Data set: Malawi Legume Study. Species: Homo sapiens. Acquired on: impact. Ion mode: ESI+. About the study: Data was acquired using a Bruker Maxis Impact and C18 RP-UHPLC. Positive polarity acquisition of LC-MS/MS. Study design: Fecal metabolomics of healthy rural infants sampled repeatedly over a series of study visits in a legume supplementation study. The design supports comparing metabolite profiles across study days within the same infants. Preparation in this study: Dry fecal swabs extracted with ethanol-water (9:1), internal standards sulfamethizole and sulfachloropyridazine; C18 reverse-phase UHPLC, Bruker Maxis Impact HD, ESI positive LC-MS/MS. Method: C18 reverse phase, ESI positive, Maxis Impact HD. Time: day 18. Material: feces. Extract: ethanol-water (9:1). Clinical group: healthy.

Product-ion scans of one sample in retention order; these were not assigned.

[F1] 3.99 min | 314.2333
81.065 : 6%, 85.028 : 20%, 95.093 : 7%, 110.059 : 5%, 113.097 : 6%, 126.131 : 6%, 148.994 : 6%, 149.061 : 33%, 151.112 : 6%, 152.993 : 5%, 153.090 : 6%, 173.979 : 5%, 181.066 : 7%, 208.167 : 5%, 209.112 : 5%, 233.898 : 7%, 255.161 : 5%, 280.118 : 6%, 284.128 : 7%, 289.130 : 5%, 291.138 : 6%, 292.048 : 7%, 293.125 : 5%, 299.064 : 6%, 303.200 : 5%, 306.118 : 5%, 312.217 : 5%, 314.235 : 100%

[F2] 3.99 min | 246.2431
85.027 : 9%, 86.034 : 5%, 86.990 : 7%, 102.087 : 7%, 105.009 : 10%, 144.102 : 9%, 152.880 : 10%, 179.072 : 11%, 189.109 : 5%, 209.031 : 6%, 209.767 : 12%, 213.005 : 10%, 213.101 : 11%, 228.226 : 7%, 244.148 : 9%, 246.244 : 100%

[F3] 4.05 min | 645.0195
197.117 : 41%, 225.159 : 66%, 225.954 : 39%, 230.285 : 57%, 284.987 : 45%, 287.204 : 39%, 292.954 : 43%, 303.189 : 73%, 350.203 : 45%, 370.204 : 54%, 388.830 : 71%, 410.359 : 55%, 415.323 : 100%, 433.005 : 39%, 447.152 : 43%, 448.031 : 45%, 453.361 : 45%, 455.542 : 46%, 463.877 : 39%, 479.046 : 54%, 506.917 : 43%, 520.022 : 55%, 521.038 : 39%, 542.108 : 62%, 544.226 : 52%, 551.788 : 57%, 570.232 : 45%, 585.994 : 54%

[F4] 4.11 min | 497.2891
118.997 : 12%, 119.084 : 13%, 126.022 : 11%, 131.089 : 10%, 133.102 : 24%, 140.073 : 10%, 159.094 : 10%, 173.067 : 11%, 175.147 : 22%, 197.127 : 12%, 206.933 : 13%, 210.144 : 12%, 253.199 : 14%, 281.229 : 16%, 285.070 : 15%, 339.271 : 20%, 341.266 : 10%, 350.179 : 10%, 381.316 : 26%, 399.326 : 100%, 400.330 : 29%, 401.327 : 14%, 417.332 : 34%, 418.325 : 13%, 443.832 : 11%, 464.284 : 91%, 465.287 : 16%, 470.989 : 11%

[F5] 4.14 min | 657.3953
119.934 : 11%, 145.102 : 9%, 159.095 : 9%, 169.136 : 10%, 178.894 : 8%, 193.027 : 8%, 198.119 : 8%, 215.138 : 9%, 229.113 : 8%, 242.150 : 29%, 263.138 : 100%, 264.140 : 20%, 313.854 : 8%, 332.998 : 8%, 343.189 : 8%, 370.209 : 14%, 370.749 : 7%, 442.181 : 9%, 469.795 : 8%, 512.596 : 7%, 526.326 : 8%, 544.548 : 14%, 560.135 : 9%, 566.125 : 8%, 569.879 : 8%, 619.367 : 9%, 626.261 : 8%, 653.880 : 8%

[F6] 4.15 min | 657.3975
107.084 : 9%, 113.094 : 10%, 169.137 : 10%, 177.056 : 8%, 182.925 : 8%, 188.939 : 10%, 214.156 : 19%, 218.019 : 8%, 242.151 : 17%, 257.128 : 12%, 263.137 : 100%, 264.145 : 15%, 287.138 : 10%, 292.924 : 10%, 292.949 : 12%, 337.219 : 11%, 367.143 : 9%, 376.222 : 12%, 456.287 : 11%, 483.875 : 9%, 495.535 : 9%, 507.410 : 10%, 520.236 : 11%, 534.708 : 9%, 579.386 : 11%, 596.360 : 13%, 619.100 : 9%, 622.029 : 9%

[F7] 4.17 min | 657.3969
160.949 : 5%, 225.123 : 7%, 242.156 : 8%, 247.159 : 4%, 263.142 : 100%, 264.153 : 5%, 273.113 : 6%, 325.110 : 6%, 328.229 : 6%, 337.088 : 6%, 353.185 : 4%, 361.215 : 6%, 370.212 : 6%, 372.254 : 5%, 376.219 : 11%, 377.210 : 6%, 424.107 : 5%, 456.273 : 8%, 469.776 : 5%, 470.086 : 5%, 514.819 : 5%, 526.841 : 5%, 538.259 : 6%, 550.280 : 5%, 570.890 : 5%, 581.744 : 5%, 593.249 : 5%, 655.769 : 5%

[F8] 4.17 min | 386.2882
85.022 : 15%, 93.912 : 8%, 107.088 : 11%, 115.111 : 5%, 119.077 : 5%, 136.920 : 8%, 144.103 : 5%, 149.069 : 7%, 157.103 : 5%, 161.133 : 9%, 162.116 : 8%, 168.144 : 5%, 186.148 : 11%, 189.162 : 12%, 190.161 : 6%, 209.156 : 5%, 217.089 : 6%, 254.157 : 5%, 276.979 : 8%, 298.881 : 6%, 305.891 : 6%, 324.924 : 5%, 334.010 : 8%, 339.997 : 5%, 345.111 : 7%, 383.045 : 6%, 384.248 : 16%, 386.289 : 100%

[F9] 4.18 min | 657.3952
101.069 : 8%, 187.142 : 14%, 200.090 : 10%, 215.130 : 28%, 227.015 : 9%, 229.103 : 9%, 239.104 : 10%, 263.141 : 100%, 264.155 : 13%, 289.219 : 8%, 293.127 : 11%, 299.067 : 12%, 350.331 : 9%, 361.087 : 8%, 376.233 : 12%, 456.288 : 8%, 457.292 : 13%, 470.787 : 9%, 526.334 : 11%, 558.645 : 10%, 569.370 : 11%, 588.036 : 9%, 594.975 : 9%, 595.027 : 11%, 600.306 : 10%, 613.269 : 9%, 616.100 : 9%, 648.397 : 9%

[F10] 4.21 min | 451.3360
95.059 : 10%, 110.070 : 4%, 112.088 : 4%, 113.068 : 3%, 121.100 : 2%, 136.084 : 4%, 139.110 : 3%, 154.098 : 29%, 156.075 : 3%, 391.293 : 13%, 392.304 : 5%, 406.304 : 3%, 408.321 : 6%, 432.325 : 3%, 451.335 : 100%

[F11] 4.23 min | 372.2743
76.023 : 7%, 91.061 : 10%, 105.066 : 6%, 122.027 : 7%, 126.127 : 8%, 131.013 : 7%, 172.100 : 6%, 172.131 : 100%, 174.146 : 7%, 181.128 : 6%, 239.183 : 6%, 247.927 : 6%, 277.980 : 7%, 288.940 : 6%, 312.177 : 7%, 313.947 : 7%, 318.011 : 7%, 338.000 : 6%, 340.021 : 7%, 344.793 : 10%, 349.008 : 7%, 354.259 : 7%, 355.220 : 7%, 355.270 : 9%, 357.111 : 6%, 370.163 : 8%, 370.198 : 6%, 372.276 : 10%

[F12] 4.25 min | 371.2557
94.072 : 9%, 97.030 : 8%, 118.070 : 8%, 119.086 : 10%, 126.128 : 14%, 136.077 : 8%, 172.134 : 100%, 173.130 : 8%, 194.924 : 9%, 225.110 : 8%, 226.915 : 8%, 230.883 : 9%, 240.056 : 8%, 243.938 : 9%, 245.940 : 13%, 247.931 : 21%, 285.983 : 12%, 288.759 : 11%, 294.124 : 8%, 295.188 : 8%, 301.091 : 12%, 309.137 : 9%, 329.007 : 9%, 337.734 : 9%, 346.112 : 10%, 348.094 : 8%, 359.991 : 8%, 369.355 : 9%

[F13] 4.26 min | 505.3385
145.017 : 4%, 163.117 : 5%, 188.920 : 5%, 206.925 : 4%, 237.071 : 4%, 257.131 : 5%, 276.171 : 5%, 284.100 : 4%, 389.017 : 4%, 392.026 : 4%, 393.005 : 4%, 402.848 : 5%, 432.863 : 5%, 435.031 : 4%, 443.034 : 5%, 445.258 : 5%, 447.285 : 5%, 457.014 : 6%, 457.937 : 5%, 458.542 : 5%, 459.122 : 4%, 473.581 : 5%, 474.144 : 7%, 498.964 : 4%, 502.674 : 5%, 502.724 : 6%, 503.325 : 5%, 505.332 : 100%

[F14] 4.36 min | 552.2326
130.056 : 9%, 175.148 : 14%, 245.081 : 10%, 358.726 : 12%, 367.917 : 9%, 388.884 : 9%, 395.227 : 25%, 396.227 : 10%, 413.234 : 43%, 414.245 : 19%, 414.321 : 9%, 431.247 : 36%, 432.255 : 10%, 449.262 : 16%, 465.922 : 16%, 489.450 : 11%, 493.194 : 23%, 495.185 : 12%, 510.985 : 12%, 511.206 : 34%, 511.973 : 13%, 514.230 : 13%, 516.365 : 10%, 517.302 : 9%, 529.212 : 100%, 530.220 : 35%, 540.170 : 11%, 547.217 : 12%

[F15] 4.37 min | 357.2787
121.100 : 11%, 133.101 : 8%, 135.126 : 13%, 137.142 : 10%, 149.134 : 8%, 157.105 : 13%, 162.116 : 8%, 163.151 : 10%, 164.144 : 9%, 175.155 : 10%, 181.127 : 10%, 189.168 : 11%, 195.136 : 8%, 201.166 : 19%, 207.129 : 8%, 215.182 : 19%, 218.032 : 8%, 223.038 : 11%, 228.107 : 13%, 246.934 : 11%, 247.172 : 8%, 275.202 : 34%, 283.189 : 11%, 297.983 : 12%, 303.029 : 11%, 303.184 : 9%, 339.236 : 9%, 357.282 : 100%

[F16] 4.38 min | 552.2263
159.115 : 17%, 215.173 : 14%, 241.022 : 11%, 252.024 : 11%, 307.664 : 11%, 348.127 : 16%, 349.064 : 11%, 367.312 : 13%, 367.920 : 11%, 375.680 : 13%, 395.229 : 25%, 413.228 : 46%, 414.237 : 30%, 414.816 : 11%, 426.280 : 14%, 427.354 : 13%, 431.237 : 25%, 456.200 : 12%, 475.342 : 11%, 493.188 : 12%, 499.324 : 14%, 508.910 : 11%, 511.202 : 71%, 513.200 : 27%, 529.212 : 100%, 530.211 : 26%, 531.230 : 14%, 550.381 : 13%

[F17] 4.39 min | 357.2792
81.067 : 6%, 83.085 : 10%, 93.069 : 6%, 105.070 : 9%, 106.074 : 6%, 123.080 : 6%, 133.104 : 9%, 135.117 : 9%, 147.118 : 7%, 148.841 : 6%, 149.131 : 7%, 151.152 : 7%, 163.148 : 10%, 174.142 : 8%, 175.156 : 6%, 178.013 : 6%, 201.166 : 16%, 207.138 : 6%, 247.170 : 15%, 249.028 : 6%, 261.184 : 8%, 275.201 : 12%, 283.038 : 6%, 302.303 : 6%, 311.996 : 6%, 319.169 : 6%, 339.259 : 10%, 357.282 : 100%

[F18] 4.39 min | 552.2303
86.094 : 18%, 130.051 : 10%, 133.101 : 13%, 139.906 : 13%, 144.103 : 10%, 145.032 : 10%, 201.156 : 9%, 211.074 : 10%, 331.991 : 10%, 395.227 : 14%, 413.233 : 48%, 414.243 : 23%, 424.020 : 9%, 425.945 : 9%, 431.220 : 10%, 431.248 : 42%, 432.245 : 12%, 449.268 : 14%, 450.252 : 10%, 493.184 : 28%, 494.209 : 13%, 511.210 : 44%, 529.165 : 13%, 529.216 : 100%, 530.224 : 48%, 531.227 : 11%, 534.015 : 10%, 550.376 : 12%

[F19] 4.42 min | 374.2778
121.103 : 11%, 126.131 : 11%, 135.117 : 9%, 144.102 : 13%, 147.114 : 13%, 159.110 : 12%, 160.125 : 8%, 161.129 : 11%, 172.137 : 19%, 186.013 : 9%, 197.144 : 10%, 199.150 : 22%, 207.120 : 9%, 208.866 : 8%, 213.175 : 8%, 215.178 : 12%, 235.162 : 10%, 251.124 : 9%, 273.180 : 9%, 307.852 : 8%, 338.995 : 9%, 350.985 : 8%, 355.212 : 20%, 355.261 : 100%, 356.270 : 11%, 357.281 : 20%, 358.290 : 12%, 374.279 : 20%

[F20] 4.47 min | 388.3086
85.025 : 9%, 86.036 : 8%, 117.011 : 6%, 140.144 : 5%, 147.117 : 5%, 148.079 : 6%, 157.104 : 10%, 159.083 : 7%, 186.151 : 5%, 187.156 : 8%, 197.132 : 6%, 198.965 : 5%, 225.163 : 5%, 252.191 : 6%, 262.085 : 7%, 278.915 : 5%, 304.214 : 5%, 308.082 : 5%, 311.224 : 7%, 312.226 : 5%, 327.925 : 7%, 329.239 : 6%, 339.155 : 5%, 353.245 : 40%, 371.258 : 8%, 386.265 : 11%, 386.312 : 10%, 388.305 : 100%

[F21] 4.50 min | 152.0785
88.025 : 52%, 92.026 : 58%, 101.032 : 35%, 106.992 : 27%, 110.036 : 48%, 114.039 : 44%, 117.044 : 45%, 120.059 : 100%, 128.984 : 38%, 138.024 : 64%, 138.065 : 85%, 150.080 : 50%, 152.078 : 58%

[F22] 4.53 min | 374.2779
145.101 : 7%, 159.117 : 6%, 171.117 : 3%, 185.132 : 4%, 199.149 : 5%, 213.164 : 7%, 227.145 : 3%, 227.180 : 4%, 239.180 : 11%, 245.154 : 8%, 254.203 : 6%, 255.209 : 3%, 273.186 : 4%, 337.253 : 5%, 355.264 : 100%, 356.267 : 31%, 374.278 : 10%

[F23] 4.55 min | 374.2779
119.086 : 3%, 133.101 : 3%, 145.101 : 6%, 159.117 : 6%, 185.134 : 5%, 199.149 : 5%, 213.164 : 6%, 227.180 : 4%, 239.180 : 9%, 245.154 : 8%, 254.203 : 5%, 273.185 : 4%, 337.253 : 6%, 355.264 : 100%, 356.267 : 29%, 357.269 : 4%, 374.277 : 10%

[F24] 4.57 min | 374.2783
145.101 : 4%, 147.116 : 3%, 159.115 : 6%, 185.132 : 4%, 199.148 : 6%, 213.165 : 7%, 227.179 : 4%, 239.179 : 9%, 245.154 : 8%, 254.203 : 5%, 337.255 : 5%, 355.263 : 100%, 356.266 : 30%, 374.277 : 9%

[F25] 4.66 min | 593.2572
107.087 : 8%, 136.072 : 7%, 166.092 : 6%, 180.101 : 100%, 181.105 : 18%, 182.105 : 7%, 269.125 : 9%, 301.154 : 33%, 302.160 : 64%, 303.097 : 6%, 303.172 : 35%, 304.165 : 14%, 343.165 : 34%, 344.173 : 29%, 383.325 : 6%, 401.337 : 8%, 467.231 : 21%, 468.242 : 12%, 488.274 : 6%, 489.225 : 6%, 505.153 : 5%, 555.256 : 12%, 556.270 : 10%, 573.275 : 34%, 589.335 : 7%, 590.306 : 15%, 591.274 : 12%, 591.347 : 7%

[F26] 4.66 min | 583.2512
142.938 : 13%, 180.103 : 11%, 199.018 : 10%, 209.112 : 10%, 218.131 : 11%, 225.104 : 18%, 271.118 : 11%, 279.113 : 15%, 281.133 : 12%, 297.121 : 33%, 298.130 : 12%, 299.143 : 11%, 301.169 : 16%, 343.168 : 9%, 372.274 : 13%, 390.053 : 12%, 410.666 : 11%, 444.257 : 10%, 447.001 : 10%, 506.283 : 11%, 520.540 : 13%, 528.210 : 9%, 538.107 : 9%, 545.226 : 14%, 554.974 : 10%, 565.620 : 10%, 580.193 : 10%, 583.255 : 100%

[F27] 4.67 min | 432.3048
81.070 : 4%, 98.984 : 3%, 110.001 : 4%, 117.068 : 4%, 119.036 : 4%, 121.041 : 9%, 136.062 : 100%, 137.046 : 99%, 139.051 : 8%, 139.110 : 11%, 145.106 : 5%, 158.085 : 5%, 163.118 : 3%, 203.130 : 11%, 224.133 : 3%, 234.931 : 4%, 241.201 : 4%, 244.219 : 4%, 261.226 : 4%, 279.225 : 4%, 339.111 : 4%, 339.237 : 4%, 339.271 : 5%, 413.505 : 4%, 414.300 : 30%, 415.308 : 6%, 416.263 : 4%, 419.055 : 3%

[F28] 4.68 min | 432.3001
136.062 : 75%, 137.046 : 20%, 139.054 : 4%, 414.294 : 12%, 415.290 : 3%, 432.298 : 100%

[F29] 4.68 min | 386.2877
85.027 : 29%, 95.086 : 13%, 119.082 : 8%, 151.076 : 6%, 158.079 : 9%, 174.881 : 8%, 175.024 : 6%, 183.181 : 15%, 229.984 : 6%, 233.054 : 6%, 263.105 : 6%, 267.152 : 6%, 273.113 : 6%, 287.196 : 7%, 293.093 : 9%, 298.150 : 7%, 309.176 : 8%, 324.157 : 9%, 327.222 : 6%, 338.007 : 6%, 339.232 : 6%, 350.082 : 8%, 352.040 : 7%, 353.052 : 6%, 359.894 : 7%, 369.239 : 8%, 384.344 : 7%, 386.291 : 100%

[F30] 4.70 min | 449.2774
93.071 : 12%, 136.016 : 8%, 150.138 : 7%, 153.042 : 100%, 154.037 : 7%, 166.125 : 6%, 167.153 : 6%, 183.116 : 8%, 199.153 : 6%, 201.161 : 7%, 203.133 : 7%, 215.181 : 6%, 263.151 : 6%, 279.234 : 25%, 297.247 : 13%, 318.155 : 6%, 321.256 : 6%, 338.023 : 6%, 339.276 : 7%, 389.199 : 9%, 406.305 : 13%, 414.303 : 42%, 415.305 : 6%, 431.262 : 35%, 432.317 : 14%, 433.315 : 15%, 447.311 : 6%, 449.274 : 50%

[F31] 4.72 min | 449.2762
111.030 : 9%, 121.105 : 9%, 153.040 : 100%, 154.026 : 9%, 154.045 : 12%, 156.087 : 13%, 201.165 : 15%, 208.978 : 8%, 220.140 : 8%, 246.962 : 9%, 251.231 : 8%, 279.232 : 32%, 288.159 : 9%, 297.239 : 10%, 308.246 : 8%, 339.271 : 10%, 349.793 : 11%, 406.121 : 8%, 412.027 : 12%, 414.300 : 44%, 415.301 : 18%, 415.460 : 8%, 431.260 : 20%, 431.276 : 21%, 432.272 : 14%, 432.313 : 16%, 447.295 : 20%, 449.270 : 43%

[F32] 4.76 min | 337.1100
97.101 : 34%, 174.006 : 53%, 175.031 : 40%, 188.866 : 36%, 191.059 : 60%, 195.094 : 100%, 215.173 : 36%, 257.161 : 60%, 276.105 : 60%, 286.146 : 81%, 289.048 : 34%, 297.137 : 66%, 299.151 : 34%, 300.047 : 45%, 307.193 : 40%, 308.182 : 36%, 313.149 : 60%, 317.133 : 94%, 329.041 : 36%, 331.227 : 47%, 332.214 : 36%, 335.277 : 87%

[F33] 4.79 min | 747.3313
136.079 : 10%, 207.021 : 10%, 224.108 : 10%, 225.113 : 10%, 233.163 : 8%, 239.115 : 8%, 241.140 : 8%, 265.134 : 11%, 266.128 : 8%, 271.146 : 11%, 272.147 : 9%, 298.090 : 8%, 298.843 : 9%, 299.142 : 100%, 300.145 : 35%, 301.152 : 19%, 312.946 : 10%, 401.178 : 8%, 413.229 : 7%, 414.687 : 10%, 461.198 : 33%, 462.201 : 24%, 526.802 : 8%, 531.492 : 10%, 577.234 : 15%, 585.265 : 9%, 655.588 : 8%, 704.561 : 8%

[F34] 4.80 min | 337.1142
125.000 : 46%, 125.023 : 41%, 135.120 : 73%, 144.096 : 61%, 149.131 : 63%, 163.150 : 39%, 166.115 : 66%, 167.995 : 61%, 174.999 : 49%, 215.162 : 100%, 221.029 : 51%, 224.990 : 46%, 231.940 : 56%, 244.095 : 41%, 251.113 : 49%, 255.938 : 49%, 285.063 : 73%, 287.990 : 39%, 292.192 : 68%, 293.157 : 41%, 294.901 : 41%, 312.902 : 49%, 313.173 : 41%, 313.208 : 68%, 314.913 : 51%, 335.180 : 66%, 335.275 : 63%

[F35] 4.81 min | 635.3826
83.022 : 5%, 134.941 : 5%, 155.031 : 5%, 201.166 : 5%, 207.004 : 4%, 232.975 : 6%, 296.862 : 7%, 301.164 : 4%, 321.040 : 4%, 331.742 : 5%, 358.284 : 6%, 387.067 : 4%, 459.280 : 9%, 459.345 : 44%, 460.343 : 12%, 527.431 : 5%, 536.445 : 5%, 536.584 : 5%, 545.054 : 5%, 562.725 : 4%, 575.280 : 5%, 577.569 : 4%, 584.547 : 6%, 587.931 : 4%, 605.295 : 5%, 617.363 : 8%, 633.358 : 12%, 635.378 : 100%

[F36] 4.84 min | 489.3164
114.917 : 6%, 121.947 : 14%, 136.921 : 10%, 144.102 : 7%, 162.112 : 21%, 164.114 : 16%, 165.030 : 7%, 192.038 : 6%, 203.100 : 6%, 210.909 : 7%, 262.082 : 7%, 327.166 : 10%, 331.230 : 8%, 342.681 : 10%, 362.845 : 6%, 394.007 : 7%, 399.220 : 11%, 417.124 : 9%, 427.314 : 10%, 428.659 : 7%, 447.973 : 9%, 463.993 : 9%, 471.263 : 8%, 472.301 : 8%, 486.267 : 12%, 487.005 : 11%, 487.339 : 14%, 489.320 : 100%

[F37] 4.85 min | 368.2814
79.052 : 5%, 85.028 : 13%, 109.097 : 5%, 116.070 : 12%, 132.012 : 7%, 133.099 : 6%, 138.986 : 5%, 157.103 : 5%, 162.132 : 5%, 175.153 : 5%, 189.006 : 5%, 266.950 : 6%, 294.069 : 6%, 298.889 : 5%, 299.917 : 5%, 308.153 : 5%, 310.186 : 13%, 318.899 : 5%, 323.220 : 5%, 326.175 : 5%, 333.274 : 5%, 339.016 : 5%, 339.242 : 6%, 346.695 : 9%, 359.107 : 5%, 359.960 : 5%, 360.009 : 6%, 368.281 : 100%

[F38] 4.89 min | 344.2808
77.006 : 9%, 83.084 : 4%, 85.008 : 5%, 85.029 : 26%, 97.101 : 4%, 144.102 : 8%, 163.080 : 5%, 174.949 : 4%, 180.920 : 4%, 200.128 : 4%, 230.070 : 4%, 241.232 : 5%, 263.012 : 4%, 265.163 : 5%, 272.962 : 5%, 281.021 : 4%, 285.158 : 9%, 285.196 : 9%, 286.210 : 8%, 302.985 : 4%, 304.966 : 5%, 310.046 : 8%, 321.881 : 5%, 324.002 : 4%, 325.675 : 6%, 328.324 : 5%, 342.269 : 12%, 344.281 : 100%

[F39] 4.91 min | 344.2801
85.027 : 14%, 113.031 : 1%, 113.096 : 1%, 114.127 : 5%, 115.130 : 2%, 144.104 : 4%, 163.077 : 1%, 172.954 : 1%, 183.173 : 4%, 211.167 : 1%, 228.099 : 1%, 236.029 : 1%, 240.235 : 2%, 246.848 : 1%, 253.060 : 1%, 257.212 : 1%, 266.910 : 1%, 277.222 : 1%, 282.917 : 1%, 283.198 : 2%, 285.211 : 5%, 319.068 : 1%, 322.653 : 2%, 328.204 : 2%, 334.164 : 1%, 335.391 : 1%, 342.257 : 4%, 344.282 : 100%

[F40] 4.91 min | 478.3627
136.083 : 8%, 139.113 : 6%, 154.092 : 9%, 155.987 : 5%, 167.086 : 6%, 180.090 : 4%, 186.084 : 5%, 188.914 : 5%, 227.018 : 6%, 279.103 : 5%, 284.110 : 5%, 295.122 : 6%, 308.296 : 5%, 360.658 : 5%, 360.854 : 7%, 384.406 : 6%, 395.335 : 4%, 403.054 : 9%, 415.437 : 8%, 428.277 : 5%, 431.118 : 4%, 433.095 : 6%, 435.354 : 5%, 441.323 : 4%, 449.062 : 6%, 460.294 : 5%, 460.730 : 4%, 478.364 : 100%

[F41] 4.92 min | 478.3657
95.059 : 7%, 97.065 : 6%, 112.084 : 7%, 113.067 : 6%, 266.057 : 7%, 266.959 : 6%, 286.003 : 8%, 328.055 : 7%, 344.992 : 7%, 347.065 : 6%, 356.045 : 8%, 371.871 : 5%, 386.225 : 5%, 402.321 : 5%, 415.139 : 7%, 417.699 : 12%, 418.323 : 7%, 419.253 : 6%, 426.015 : 8%, 427.999 : 6%, 443.257 : 8%, 453.477 : 6%, 461.000 : 7%, 464.540 : 7%, 468.239 : 6%, 470.091 : 7%, 474.239 : 6%, 478.366 : 100%

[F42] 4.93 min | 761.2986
184.070 : 14%, 209.047 : 7%, 210.043 : 7%, 241.137 : 22%, 242.142 : 6%, 246.893 : 7%, 277.026 : 6%, 299.143 : 35%, 300.143 : 11%, 301.150 : 24%, 306.132 : 6%, 345.967 : 6%, 387.130 : 7%, 454.059 : 8%, 457.157 : 9%, 466.233 : 7%, 475.058 : 7%, 475.170 : 100%, 476.179 : 23%, 477.184 : 8%, 504.313 : 6%, 529.110 : 7%, 565.732 : 6%, 582.063 : 6%, 603.123 : 6%, 631.830 : 8%, 759.283 : 7%, 761.304 : 8%

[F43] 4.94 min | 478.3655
133.102 : 7%, 154.099 : 30%, 155.098 : 7%, 203.053 : 6%, 214.961 : 6%, 249.012 : 6%, 250.980 : 6%, 270.703 : 6%, 271.109 : 6%, 279.237 : 8%, 304.066 : 9%, 337.909 : 6%, 348.175 : 7%, 357.234 : 7%, 361.085 : 7%, 377.040 : 8%, 411.054 : 7%, 419.326 : 9%, 426.761 : 6%, 427.032 : 7%, 428.092 : 7%, 428.433 : 7%, 431.025 : 6%, 436.369 : 9%, 458.655 : 6%, 459.144 : 7%, 461.524 : 6%, 478.366 : 100%

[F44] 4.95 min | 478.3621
122.024 : 3%, 136.084 : 5%, 154.097 : 31%, 173.134 : 4%, 174.101 : 4%, 203.077 : 4%, 224.038 : 5%, 229.798 : 4%, 242.985 : 4%, 269.909 : 5%, 296.010 : 3%, 303.173 : 4%, 309.067 : 4%, 314.962 : 5%, 349.099 : 3%, 357.143 : 5%, 392.137 : 4%, 398.489 : 4%, 432.521 : 4%, 433.883 : 4%, 436.347 : 7%, 443.239 : 3%, 445.239 : 4%, 452.998 : 4%, 458.185 : 4%, 476.297 : 3%, 476.345 : 4%, 478.364 : 100%

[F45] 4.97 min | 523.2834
106.048 : 8%, 128.013 : 8%, 182.029 : 8%, 256.140 : 8%, 339.261 : 9%, 341.241 : 12%, 341.303 : 14%, 353.294 : 10%, 354.305 : 7%, 367.381 : 9%, 380.188 : 16%, 401.342 : 8%, 419.101 : 8%, 421.275 : 9%, 431.004 : 8%, 433.044 : 7%, 450.997 : 14%, 458.990 : 9%, 462.092 : 8%, 463.985 : 7%, 464.213 : 100%, 465.217 : 20%, 466.217 : 13%, 478.526 : 8%, 479.038 : 11%, 489.682 : 9%, 521.404 : 8%, 523.281 : 98%

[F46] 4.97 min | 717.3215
134.821 : 11%, 215.136 : 6%, 225.100 : 10%, 257.131 : 7%, 271.145 : 9%, 298.708 : 8%, 299.097 : 7%, 299.138 : 100%, 300.145 : 43%, 309.164 : 7%, 378.085 : 5%, 404.007 : 6%, 431.178 : 11%, 432.185 : 6%, 432.785 : 5%, 496.461 : 6%, 503.066 : 7%, 504.699 : 7%, 533.461 : 8%, 553.312 : 7%, 575.044 : 7%, 585.269 : 15%, 586.210 : 6%, 587.897 : 5%, 653.046 : 6%, 655.113 : 7%, 677.061 : 5%, 699.506 : 6%

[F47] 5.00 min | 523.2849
132.958 : 6%, 141.099 : 6%, 152.048 : 6%, 180.101 : 6%, 226.049 : 5%, 234.960 : 6%, 247.152 : 5%, 286.031 : 5%, 341.301 : 12%, 345.243 : 6%, 362.128 : 6%, 362.180 : 9%, 376.999 : 6%, 380.200 : 6%, 396.381 : 6%, 421.267 : 7%, 453.213 : 6%, 457.009 : 6%, 463.889 : 6%, 464.208 : 100%, 465.216 : 38%, 466.169 : 6%, 466.210 : 13%, 475.313 : 7%, 476.853 : 7%, 481.962 : 7%, 521.340 : 6%, 523.289 : 83%

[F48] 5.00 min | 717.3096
83.061 : 9%, 112.987 : 8%, 207.786 : 9%, 212.109 : 12%, 246.939 : 11%, 276.085 : 8%, 299.140 : 100%, 300.146 : 12%, 301.157 : 7%, 306.946 : 6%, 312.076 : 7%, 333.105 : 6%, 351.942 : 7%, 373.182 : 12%, 374.937 : 7%, 375.082 : 9%, 431.187 : 16%, 475.074 : 7%, 529.800 : 10%, 582.044 : 9%, 585.269 : 11%, 626.071 : 7%, 629.368 : 7%, 640.144 : 11%, 653.191 : 9%, 653.776 : 10%, 669.338 : 7%, 714.453 : 7%

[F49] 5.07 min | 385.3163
92.059 : 8%, 116.070 : 9%, 120.028 : 9%, 123.082 : 9%, 132.005 : 13%, 133.102 : 10%, 136.086 : 11%, 139.104 : 13%, 147.108 : 12%, 158.092 : 8%, 175.116 : 12%, 264.182 : 19%, 269.095 : 12%, 284.203 : 9%, 309.951 : 9%, 317.007 : 9%, 322.016 : 14%, 340.904 : 10%, 351.199 : 9%, 360.254 : 10%, 362.051 : 13%, 366.269 : 14%, 367.336 : 20%, 369.304 : 26%, 383.181 : 11%, 383.262 : 17%, 383.314 : 11%, 385.320 : 100%

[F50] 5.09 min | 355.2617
105.068 : 7%, 107.083 : 6%, 119.085 : 9%, 121.032 : 6%, 129.103 : 6%, 133.103 : 20%, 137.056 : 6%, 147.114 : 11%, 149.131 : 7%, 154.933 : 7%, 159.118 : 9%, 175.144 : 7%, 197.156 : 7%, 213.157 : 7%, 222.150 : 10%, 261.217 : 6%, 275.198 : 7%, 276.198 : 10%, 277.139 : 7%, 283.031 : 6%, 289.214 : 6%, 312.051 : 7%, 314.034 : 7%, 319.234 : 13%, 331.199 : 7%, 341.278 : 7%, 345.159 : 8%, 355.263 : 100%

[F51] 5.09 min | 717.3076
136.914 : 4%, 212.132 : 6%, 213.101 : 5%, 239.121 : 6%, 257.131 : 8%, 271.151 : 9%, 287.989 : 4%, 299.138 : 100%, 300.121 : 10%, 300.143 : 25%, 336.946 : 5%, 394.086 : 4%, 431.187 : 11%, 432.187 : 6%, 433.182 : 4%, 447.237 : 4%, 479.076 : 4%, 497.231 : 4%, 524.186 : 4%, 527.268 : 4%, 580.575 : 4%, 585.278 : 7%, 586.292 : 4%, 587.287 : 5%, 587.321 : 5%, 642.412 : 4%, 645.658 : 5%, 654.188 : 5%
